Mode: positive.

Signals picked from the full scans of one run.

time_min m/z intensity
14.99 736.265 3.8e1
15.00 1589.839 1.3e2
15.00 717.266 9.5e1
15.00 742.279 8.2e1
15.00 667.255 7.6e1
15.00 884.485 6.7e1
15.00 693.278 6.1e1
15.00 728.290 5.6e1
15.00 756.504 5.4e1
15.00 1307.534 5.2e1
15.00 809.441 5.2e1
15.01 726.280 1.4e2
15.01 1273.533 9.5e1
15.01 715.261 8.8e1
15.01 543.368 8.0e1
15.01 682.258 6.3e1
15.01 731.251 5.9e1
15.01 712.292 5.0e1
15.01 678.282 4.7e1
15.01 650.407 4.6e1
15.01 753.278 4.5e1
15.02 699.267 1.5e2
15.02 1861.797 8.6e1
15.02 886.462 7.4e1
15.02 1289.529 6.6e1
15.02 697.277 6.2e1
15.02 547.395 5.5e1
15.02 559.389 5.4e1
15.02 716.250 4.3e1
15.03 622.539 1.5e2
15.03 519.369 1.3e2
15.03 710.279 1.3e2
15.03 664.409 1.2e2
15.03 789.939 9.2e1
15.03 1014.629 8.6e1
15.03 681.264 8.5e1
15.03 100.011 7.8e1
15.03 893.482 7.5e1
15.03 849.522 7.5e1
15.03 691.261 7.2e1
15.03 682.268 7.0e1
15.03 735.262 6.9e1
15.03 418.198 5.9e1
15.03 678.294 5.6e1
15.03 894.985 4.8e1
15.03 973.535 4.3e1
15.03 661.267 4.2e1
15.04 531.368 1.5e2
15.04 626.066 1.4e2
15.04 307.224 1.3e2
15.04 695.298 1.3e2
15.04 905.483 1.1e2
15.04 798.946 1.1e2
15.04 887.398 9.9e1
15.04 489.353 9.6e1
15.04 487.340 9.5e1
15.04 515.363 9.2e1
15.04 709.276 8.8e1
15.04 543.375 8.0e1
15.04 753.478 7.6e1
15.04 1000.603 7.2e1
15.04 684.262 6.9e1
15.04 707.444 6.5e1
15.04 844.478 5.9e1
15.04 729.169 5.8e1
15.04 676.276 5.4e1
15.04 885.435 1.5e2
15.04 820.477 1.4e2
15.04 613.462 1.4e2
15.04 727.280 8.9e1
15.04 866.560 7.7e1
15.04 749.415 7.6e1
15.04 1290.536 5.4e1
15.04 575.290 5.1e1
15.04 413.214 4.7e1
15.04 1575.990 4.6e1
15.05 623.716 1.2e2
15.05 705.272 1.1e2
15.05 626.461 8.4e1
15.05 668.255 7.7e1
15.05 735.406 7.6e1
15.05 542.392 7.5e1
15.05 779.496 6.8e1
15.05 674.437 6.6e1
15.05 1574.952 6.0e1
15.05 619.443 5.9e1
15.05 867.542 5.7e1
15.05 269.171 4.7e1
15.05 621.654 4.7e1
15.05 675.245 4.3e1
15.06 514.357 9.9e1
15.06 710.287 9.6e1
15.06 711.294 7.8e1
15.06 660.258 7.6e1
15.06 586.437 6.0e1
15.06 1179.687 4.1e1
15.06 995.559 3.6e1
15.07 880.566 1.3e2
15.07 683.263 8.3e1
15.07 461.317 6.3e1
